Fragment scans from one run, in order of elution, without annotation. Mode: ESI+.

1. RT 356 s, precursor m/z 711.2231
Mass | Rel. Int.
268.097 | 0.09
269.101 | 0.03
314.137 | 0.04
315.137 | 0.03
336.121 | 0.22
337.126 | 0.05
338.138 | 0.02
342.115 | 0.03
346.093 | 0.02
388.073 | 0.02
398.092 | 0.81
399.094 | 0.17
400.096 | 0.03
416.102 | 1.00
417.103 | 0.22
418.106 | 0.05
439.116 | 0.04
711.220 | 0.06

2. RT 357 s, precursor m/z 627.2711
Mass | Rel. Int.
151.178 | 0.06
211.089 | 0.04
212.106 | 0.05
228.158 | 0.06
240.092 | 0.05
241.107 | 0.07
241.799 | 0.04
242.123 | 0.07
268.098 | 1.00
269.099 | 0.27
270.103 | 0.11
271.155 | 0.05
285.099 | 0.07
286.107 | 0.11
287.118 | 0.04
308.099 | 0.05
312.832 | 0.06
313.131 | 0.75
314.138 | 0.39
315.147 | 0.10
316.279 | 0.04
328.107 | 0.04
336.124 | 0.17
406.069 | 0.04
412.096 | 0.05
415.084 | 0.04
420.084 | 0.04
510.019 | 0.06

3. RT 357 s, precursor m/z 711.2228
Mass | Rel. Int.
268.095 | 0.03
336.122 | 0.18
337.122 | 0.10
342.124 | 0.03
369.112 | 0.03
370.060 | 0.02
398.092 | 0.95
399.095 | 0.18
400.094 | 0.04
416.103 | 1.00
417.105 | 0.21
418.103 | 0.03
420.097 | 0.04
435.129 | 0.02
711.220 | 0.09

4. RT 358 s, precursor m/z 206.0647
Mass | Rel. Int.
84.998 | 0.70
112.145 | 0.29
142.128 | 0.64
147.093 | 0.67
150.066 | 1.00
154.064 | 0.52
156.086 | 0.43
163.173 | 0.27
181.042 | 0.63
184.111 | 0.62
185.113 | 0.52
186.121 | 0.55
189.836 | 0.36
190.129 | 0.66
196.108 | 0.99
201.065 | 0.59
203.760 | 0.61
204.110 | 0.41

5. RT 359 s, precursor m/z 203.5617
Mass | Rel. Int.
111.080 | 0.40
120.080 | 0.53
134.962 | 0.48
138.975 | 0.51
142.996 | 0.57
146.082 | 0.52
147.102 | 0.48
155.075 | 0.53
159.907 | 0.66
166.999 | 0.69
182.092 | 0.57
184.110 | 1.00
196.107 | 0.47

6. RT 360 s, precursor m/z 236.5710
Mass | Rel. Int.
74.931 | 0.27
84.996 | 0.60
116.921 | 0.38
121.065 | 0.52
130.998 | 0.37
136.932 | 0.26
137.083 | 0.45
140.995 | 0.53
144.159 | 0.27
159.003 | 0.28
161.055 | 0.46
163.031 | 0.56
169.040 | 0.41
174.162 | 0.44
175.070 | 0.44
177.054 | 0.61
179.073 | 0.63
184.112 | 0.35
190.043 | 0.60
196.113 | 0.41
200.032 | 0.49
204.070 | 0.59
210.085 | 0.40
212.104 | 1.00
219.059 | 0.39

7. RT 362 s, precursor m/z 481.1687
Mass | Rel. Int.
84.992 | 0.09
132.067 | 0.11
172.038 | 0.09
194.865 | 0.17
243.989 | 0.12
246.876 | 0.10
262.888 | 0.10
268.106 | 0.10
270.105 | 0.07
274.942 | 0.10
276.087 | 0.14
292.937 | 0.08
297.099 | 0.08
300.829 | 0.10
308.095 | 0.10
319.081 | 0.11
336.122 | 1.00
337.028 | 0.08
337.121 | 0.24
340.012 | 0.12
343.146 | 0.14
350.011 | 0.08
389.196 | 0.16
398.097 | 0.10
408.046 | 0.09
420.108 | 0.08
427.129 | 0.09
474.477 | 0.08

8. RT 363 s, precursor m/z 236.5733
Mass | Rel. Int.
47.979 | 0.46
64.898 | 0.45
111.043 | 0.45
119.046 | 0.42
122.062 | 0.41
131.060 | 0.22
133.063 | 0.47
136.932 | 0.23
142.920 | 0.53
145.815 | 0.33
160.040 | 0.47
177.060 | 0.34
178.103 | 0.50
178.975 | 0.46
185.116 | 0.58
190.043 | 1.00
191.940 | 0.34
192.075 | 0.66
198.990 | 0.39
212.103 | 0.86
213.107 | 0.56

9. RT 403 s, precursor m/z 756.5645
Mass | Rel. Int.
86.106 | 0.11
92.940 | 0.10
162.045 | 0.06
166.060 | 0.06
170.031 | 0.08
175.922 | 0.08
184.074 | 1.00
186.005 | 0.06
218.748 | 0.06
226.118 | 0.08
239.098 | 0.06
290.079 | 0.09
307.990 | 0.06
370.033 | 0.08
437.100 | 0.06
451.121 | 0.07
470.756 | 0.09
480.288 | 0.07
507.324 | 0.06
509.251 | 0.07
514.946 | 0.07
524.135 | 0.07
533.235 | 0.06
551.507 | 0.06
565.010 | 0.06
570.860 | 0.06
573.585 | 0.07
704.567 | 0.06

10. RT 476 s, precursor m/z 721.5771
Mass | Rel. Int.
45.923 | 0.08
109.103 | 0.08
123.112 | 0.09
146.994 | 0.10
148.109 | 0.10
184.072 | 1.00
216.066 | 0.08
221.139 | 0.09
237.926 | 0.08
239.246 | 0.09
247.285 | 0.08
265.260 | 0.09
282.282 | 0.07
308.256 | 0.10
308.295 | 0.15
314.285 | 0.10
338.947 | 0.07
339.283 | 0.07
462.332 | 0.10
536.905 | 0.09
542.487 | 0.15
546.626 | 0.07
552.736 | 0.08
576.515 | 0.09
577.518 | 0.41
577.608 | 0.07
578.525 | 0.39
591.713 | 0.09

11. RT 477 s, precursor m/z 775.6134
Mass | Rel. Int.
107.082 | 0.10
109.099 | 0.08
111.120 | 0.10
135.082 | 0.08
146.981 | 0.10
164.992 | 0.09
182.129 | 0.08
184.073 | 1.00
185.072 | 0.14
262.991 | 0.10
279.005 | 0.09
336.320 | 0.09
341.164 | 0.08
342.020 | 0.08
368.860 | 0.07
386.271 | 0.09
466.535 | 0.09
511.362 | 0.08
542.492 | 0.11
577.515 | 0.08
592.528 | 0.08
598.628 | 0.08
614.626 | 0.08
616.631 | 0.08
630.552 | 0.08
631.567 | 0.11
676.615 | 0.08
772.586 | 0.08

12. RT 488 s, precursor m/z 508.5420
Mass | Rel. Int.
88.862 | 0.08
112.057 | 0.08
140.069 | 0.14
149.040 | 0.15
196.221 | 0.10
215.099 | 0.09
222.898 | 0.09
227.990 | 0.09
234.041 | 0.15
241.990 | 0.16
255.295 | 0.07
256.263 | 0.19
266.273 | 0.09
266.997 | 0.10
279.702 | 0.08
282.311 | 0.10
284.292 | 0.11
285.305 | 0.07
326.657 | 0.12
331.225 | 0.14
332.057 | 0.10
340.353 | 0.06
368.410 | 0.10
417.383 | 0.11
464.180 | 0.07
505.391 | 0.09
506.361 | 0.07
508.543 | 1.00

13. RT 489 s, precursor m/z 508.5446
Mass | Rel. Int.
129.139 | 0.11
167.004 | 0.11
256.257 | 0.20
258.043 | 0.06
270.281 | 0.09
284.299 | 0.09
285.298 | 0.06
312.321 | 0.06
320.791 | 0.08
337.204 | 0.12
359.241 | 0.10
368.364 | 0.08
377.979 | 0.06
379.337 | 0.07
381.065 | 0.06
385.163 | 0.06
459.353 | 0.08
506.258 | 0.08
508.546 | 1.00

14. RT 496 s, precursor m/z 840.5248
Mass | Rel. Int.
55.006 | 0.07
97.059 | 0.07
146.981 | 0.18
184.074 | 1.00
184.099 | 0.07
204.086 | 0.07
241.107 | 0.07
296.154 | 0.07
478.320 | 0.13
577.513 | 0.15
578.522 | 0.16
599.547 | 0.09
613.347 | 0.07
633.642 | 0.07
639.023 | 0.07
653.613 | 0.08
656.686 | 0.07
658.597 | 0.07
659.596 | 0.12
723.501 | 0.08
753.526 | 0.09
779.605 | 0.08
780.598 | 0.10
781.592 | 0.15
782.564 | 0.07
783.579 | 0.08
784.585 | 0.13
837.667 | 0.15

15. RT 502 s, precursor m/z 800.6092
Mass | Rel. Int.
104.104 | 0.05
115.154 | 0.05
157.121 | 0.06
184.073 | 1.00
185.073 | 0.10
337.276 | 0.06
339.294 | 0.05
366.371 | 0.06
537.506 | 0.06
613.568 | 0.06
620.586 | 0.05
621.596 | 0.05
655.541 | 0.05
656.563 | 0.05
657.562 | 0.08
659.592 | 0.07
660.578 | 0.06
661.613 | 0.06
668.496 | 0.06
689.630 | 0.07
697.483 | 0.06
723.506 | 0.05
742.566 | 0.05
758.528 | 0.05
796.735 | 0.05
797.596 | 0.05
798.638 | 0.05
800.598 | 0.06

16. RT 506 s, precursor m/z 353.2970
Mass | Rel. Int.
86.097 | 0.21
101.042 | 0.09
113.080 | 0.11
116.153 | 0.04
124.996 | 0.04
127.093 | 0.08
152.005 | 0.09
164.124 | 0.08
166.066 | 0.12
184.074 | 1.00
185.078 | 0.18
209.907 | 0.07
212.096 | 0.04
230.132 | 0.07
247.238 | 0.07
256.264 | 0.16
264.269 | 0.67
265.274 | 0.19
295.283 | 0.07
312.275 | 0.10
314.298 | 0.13
320.293 | 0.10

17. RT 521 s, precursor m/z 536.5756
Mass | Rel. Int.
117.959 | 0.10
145.041 | 0.15
165.162 | 0.08
177.112 | 0.11
191.089 | 0.10
205.119 | 0.08
223.102 | 0.07
229.074 | 0.12
240.237 | 0.09
265.284 | 0.12
268.288 | 0.10
271.321 | 0.09
284.289 | 0.26
285.298 | 0.24
299.292 | 0.07
319.852 | 0.09
326.164 | 0.07
341.241 | 0.08
352.353 | 0.09
368.245 | 0.12
397.383 | 0.05
478.316 | 0.11
481.263 | 0.05
523.379 | 0.17
530.515 | 0.05
531.945 | 0.07
533.409 | 0.09
536.570 | 1.00

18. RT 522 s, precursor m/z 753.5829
Mass | Rel. Int.
86.094 | 0.20
98.984 | 0.13
114.133 | 0.11
132.102 | 0.12
134.998 | 0.13
138.057 | 0.31
146.982 | 0.42
168.063 | 0.17
184.072 | 1.00
204.086 | 0.12
249.161 | 0.11
264.266 | 0.10
339.283 | 0.10
366.124 | 0.11
551.505 | 0.10
552.502 | 0.12
570.515 | 0.13
573.480 | 0.32
574.493 | 0.19
600.526 | 0.10
608.556 | 0.20
613.546 | 0.10
631.558 | 0.12
631.618 | 0.12
639.415 | 0.13
695.507 | 0.16
697.472 | 0.22
720.581 | 0.10

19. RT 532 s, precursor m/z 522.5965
Mass | Rel. Int.
139.042 | 0.09
162.055 | 0.07
163.034 | 0.06
168.028 | 0.08
184.074 | 0.08
190.011 | 0.08
196.040 | 0.10
253.099 | 0.12
264.269 | 0.14
270.321 | 0.07
279.888 | 0.11
283.177 | 0.07
290.872 | 0.11
294.365 | 0.07
312.075 | 0.05
323.167 | 0.07
339.250 | 0.06
339.305 | 0.08
354.982 | 0.09
359.151 | 0.07
372.684 | 0.05
382.013 | 0.06
382.336 | 0.06
419.229 | 0.10
444.370 | 0.08
478.329 | 0.05
517.842 | 0.06
522.597 | 1.00

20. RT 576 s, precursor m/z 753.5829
Mass | Rel. Int.
86.106 | 0.18
112.082 | 0.13
117.095 | 0.15
184.073 | 1.00
185.075 | 0.12
186.126 | 0.18
215.134 | 0.13
231.158 | 0.15
246.124 | 0.18
287.691 | 0.14
349.312 | 0.13
358.248 | 0.13
403.206 | 0.12
523.416 | 0.13
551.511 | 0.12
567.360 | 0.12
571.469 | 0.13
613.529 | 0.14
655.559 | 0.12
694.508 | 0.24
695.456 | 0.25
697.478 | 0.52
698.461 | 0.21
739.576 | 0.12
746.579 | 0.13
749.615 | 0.29
750.635 | 0.22
753.582 | 0.40

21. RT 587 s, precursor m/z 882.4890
Mass | Rel. Int.
104.104 | 0.17
184.076 | 0.26
208.004 | 0.10
261.115 | 0.09
268.000 | 0.14
283.016 | 0.19
283.995 | 0.09
305.980 | 1.00
309.125 | 0.10
347.197 | 0.09
494.564 | 0.13
494.674 | 0.12
527.143 | 0.10
576.491 | 0.09
578.530 | 0.11
593.357 | 0.09
599.830 | 0.11
603.531 | 0.25
604.532 | 0.11
605.543 | 0.22
618.522 | 0.09
625.503 | 0.11
625.547 | 0.15
670.563 | 0.10
821.671 | 0.09
844.414 | 0.10
880.487 | 0.33
882.498 | 0.13

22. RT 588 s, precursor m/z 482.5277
Mass | Rel. Int.
122.904 | 0.16
149.095 | 0.15
162.050 | 0.12
175.147 | 0.11
187.888 | 0.12
191.131 | 0.14
196.210 | 0.10
212.234 | 0.13
230.240 | 0.10
251.119 | 0.12
254.282 | 0.19
255.209 | 0.11
255.295 | 0.13
259.274 | 0.14
282.277 | 0.11
282.304 | 0.10
286.306 | 0.12
359.094 | 0.12
371.897 | 0.11
381.310 | 0.11
394.215 | 0.10
415.261 | 0.12
437.369 | 0.11
463.028 | 0.10
464.508 | 0.18
480.350 | 0.13
480.548 | 1.00
482.532 | 0.50

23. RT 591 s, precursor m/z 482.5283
Mass | Rel. Int.
102.089 | 0.12
130.085 | 0.09
138.137 | 0.10
184.068 | 0.10
226.245 | 0.10
228.231 | 0.21
228.269 | 0.06
230.252 | 0.10
242.293 | 0.12
255.279 | 0.09
256.303 | 0.05
258.280 | 0.06
259.290 | 0.08
268.288 | 0.10
272.984 | 0.07
282.324 | 0.27
283.264 | 0.19
335.332 | 0.13
341.299 | 0.10
346.368 | 0.08
394.136 | 0.07
464.515 | 0.18
466.516 | 0.08
476.886 | 0.08
478.851 | 0.05
480.353 | 0.07
480.548 | 1.00
482.528 | 0.60

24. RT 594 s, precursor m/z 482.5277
Mass | Rel. Int.
130.993 | 0.09
151.041 | 0.13
179.065 | 0.09
184.079 | 0.14
209.075 | 0.12
226.255 | 0.13
242.280 | 0.27
243.281 | 0.11
245.846 | 0.12
253.956 | 0.11
254.284 | 0.42
258.272 | 0.10
261.108 | 0.12
270.297 | 0.10
278.204 | 0.11
282.315 | 0.12
283.310 | 0.10
284.710 | 0.09
324.368 | 0.09
328.368 | 0.14
354.322 | 0.12
440.743 | 0.12
464.521 | 0.37
465.527 | 0.10
478.319 | 0.12
480.003 | 0.10
480.545 | 1.00
482.526 | 0.78

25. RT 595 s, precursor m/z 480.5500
Mass | Rel. Int.
85.086 | 0.10
105.067 | 0.11
113.139 | 0.10
149.988 | 0.08
162.055 | 0.10
184.074 | 0.08
202.918 | 0.09
207.148 | 0.08
225.944 | 0.08
226.249 | 0.09
227.177 | 0.09
240.265 | 0.09
242.293 | 0.08
254.283 | 0.21
256.258 | 0.08
256.300 | 0.08
268.099 | 0.08
282.316 | 0.18
283.180 | 0.08
333.885 | 0.09
336.141 | 0.08
345.263 | 0.10
429.527 | 0.09
437.482 | 0.09
458.165 | 0.10
464.520 | 0.14
465.526 | 0.11
480.547 | 1.00

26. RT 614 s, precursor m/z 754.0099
Mass | Rel. Int.
85.102 | 0.03
86.027 | 0.03
87.044 | 0.02
108.082 | 0.02
117.094 | 0.04
129.940 | 0.02
146.021 | 0.02
146.979 | 0.02
164.003 | 0.04
184.074 | 1.00
185.075 | 0.03
200.127 | 0.03
203.124 | 0.04
203.153 | 0.02
204.132 | 0.02
250.138 | 0.03
258.163 | 0.03
261.167 | 0.02
285.207 | 0.02
291.211 | 0.02
328.740 | 0.02
415.216 | 0.02
509.542 | 0.02
580.302 | 0.02
611.544 | 0.03
614.558 | 0.03
689.906 | 0.03
719.641 | 0.02

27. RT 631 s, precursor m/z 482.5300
Mass | Rel. Int.
99.051 | 0.09
151.100 | 0.09
174.151 | 0.13
195.120 | 0.13
213.165 | 0.09
226.252 | 0.33
227.258 | 0.09
231.255 | 0.12
235.204 | 0.09
240.266 | 0.16
254.288 | 0.22
256.265 | 0.19
256.303 | 0.12
257.265 | 0.10
258.281 | 0.20
282.324 | 0.09
285.294 | 0.11
286.316 | 0.09
317.120 | 0.13
347.178 | 0.09
361.241 | 0.12
371.729 | 0.10
402.196 | 0.10
451.509 | 0.10
464.527 | 0.15
478.729 | 0.11
480.538 | 0.57
482.527 | 1.00

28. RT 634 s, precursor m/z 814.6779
Mass | Rel. Int.
86.099 | 0.14
120.971 | 0.09
124.999 | 0.10
184.074 | 1.00
200.122 | 0.10
207.995 | 0.14
222.975 | 0.09
247.240 | 0.11
264.268 | 0.22
265.247 | 0.10
265.272 | 0.13
266.283 | 0.09
282.274 | 0.17
478.465 | 0.09
605.599 | 0.09
616.602 | 0.38
617.596 | 0.18
617.660 | 0.12
627.528 | 0.16
628.543 | 0.13
630.535 | 0.14
634.613 | 0.15
635.610 | 0.12
674.620 | 0.09
729.097 | 0.09
770.484 | 0.11
782.586 | 0.10
812.506 | 0.22

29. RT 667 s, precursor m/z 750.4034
Mass | Rel. Int.
87.042 | 0.15
112.122 | 0.12
142.946 | 0.14
164.015 | 0.10
184.072 | 0.24
227.201 | 0.12
256.099 | 0.13
275.136 | 0.11
513.381 | 0.11
531.519 | 0.12
566.319 | 0.13
570.525 | 0.18
594.563 | 0.10
605.557 | 0.12
606.555 | 0.23
616.555 | 0.13
617.498 | 0.13
617.595 | 0.13
686.704 | 0.11
695.478 | 0.11
709.379 | 1.00
710.383 | 0.91
711.384 | 0.24
712.379 | 0.17
713.511 | 0.13
747.491 | 0.18
747.649 | 0.11
750.400 | 0.11

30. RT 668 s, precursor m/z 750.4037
Mass | Rel. Int.
54.987 | 0.10
71.074 | 0.10
107.962 | 0.10
115.846 | 0.09
146.007 | 0.11
146.977 | 0.09
147.114 | 0.08
184.071 | 0.31
187.150 | 0.08
216.925 | 0.08
229.144 | 0.09
267.120 | 0.09
283.257 | 0.08
297.106 | 0.08
357.000 | 0.09
570.537 | 0.08
605.541 | 0.13
606.533 | 0.09
616.555 | 0.22
622.851 | 0.08
708.519 | 0.13
709.377 | 1.00
710.384 | 0.44
710.463 | 0.12
711.379 | 0.40
712.376 | 0.18
747.488 | 0.09
748.506 | 0.12

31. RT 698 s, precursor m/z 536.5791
Mass | Rel. Int.
90.975 | 0.10
116.110 | 0.11
163.001 | 0.17
176.075 | 0.13
190.014 | 0.10
216.929 | 0.10
226.073 | 0.10
239.200 | 0.14
249.884 | 0.11
254.285 | 0.12
258.066 | 0.14
270.312 | 0.10
281.290 | 0.21
282.278 | 0.56
283.277 | 0.14
283.318 | 0.10
287.165 | 0.12
299.306 | 0.15
302.991 | 0.11
343.323 | 0.12
437.200 | 0.11
444.802 | 0.11
479.222 | 0.12
484.462 | 0.13
492.564 | 0.25
493.565 | 0.18
533.542 | 0.22
536.582 | 1.00

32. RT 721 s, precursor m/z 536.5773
Mass | Rel. Int.
123.037 | 0.11
155.181 | 0.11
161.014 | 0.11
163.018 | 0.10
190.016 | 0.11
210.054 | 0.10
216.923 | 0.09
232.890 | 0.10
233.024 | 0.17
238.045 | 0.10
255.006 | 0.10
263.969 | 0.10
264.277 | 0.13
273.132 | 0.11
281.298 | 0.16
282.279 | 0.18
283.280 | 0.10
298.970 | 0.10
299.304 | 0.11
327.200 | 0.10
327.333 | 0.10
329.122 | 0.09
343.010 | 0.10
395.179 | 0.11
434.051 | 0.10
497.012 | 0.10
529.788 | 0.10
536.576 | 1.00

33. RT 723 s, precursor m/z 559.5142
Mass | Rel. Int.
142.094 | 0.15
162.049 | 0.11
176.064 | 0.10
179.060 | 0.14
198.046 | 0.11
217.922 | 0.14
220.037 | 0.08
234.020 | 0.16
280.154 | 0.12
282.291 | 0.14
293.070 | 0.15
299.000 | 0.15
307.188 | 0.14
316.993 | 0.18
329.126 | 0.10
354.862 | 0.13
354.989 | 0.16
361.169 | 0.09
389.081 | 0.08
430.983 | 0.11
434.058 | 0.16
468.967 | 0.12
473.117 | 0.08
515.324 | 0.11
544.503 | 0.10
556.581 | 0.16
557.493 | 0.12
559.514 | 1.00

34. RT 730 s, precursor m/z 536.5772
Mass | Rel. Int.
107.068 | 0.14
109.124 | 0.12
147.009 | 0.11
158.966 | 0.11
184.976 | 0.12
200.252 | 0.09
209.119 | 0.09
226.950 | 0.12
239.108 | 0.13
246.106 | 0.09
252.145 | 0.10
265.276 | 0.12
267.911 | 0.10
269.025 | 0.10
270.314 | 0.14
281.068 | 0.10
281.296 | 0.23
282.282 | 0.57
282.308 | 0.25
283.284 | 0.20
284.291 | 0.20
299.313 | 0.15
371.221 | 0.10
403.219 | 0.09
440.357 | 0.11
489.974 | 0.09
493.555 | 0.09
536.578 | 1.00

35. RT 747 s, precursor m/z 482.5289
Mass | Rel. Int.
85.100 | 0.09
124.117 | 0.08
132.983 | 0.08
156.041 | 0.07
186.908 | 0.09
212.229 | 0.16
226.253 | 0.13
226.279 | 0.07
230.258 | 0.08
247.113 | 0.10
249.965 | 0.10
254.286 | 0.16
256.259 | 0.09
258.282 | 0.09
260.284 | 0.07
267.072 | 0.07
268.291 | 0.08
269.002 | 0.07
282.311 | 0.09
285.923 | 0.08
295.088 | 0.07
305.154 | 0.09
427.199 | 0.09
464.518 | 0.18
465.516 | 0.08
480.505 | 0.21
480.542 | 0.10
482.529 | 1.00

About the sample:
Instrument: maXis
Preparation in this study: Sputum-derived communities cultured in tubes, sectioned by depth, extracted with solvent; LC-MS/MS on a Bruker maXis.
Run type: standard
Title: 3D WinCF Tubes
Repository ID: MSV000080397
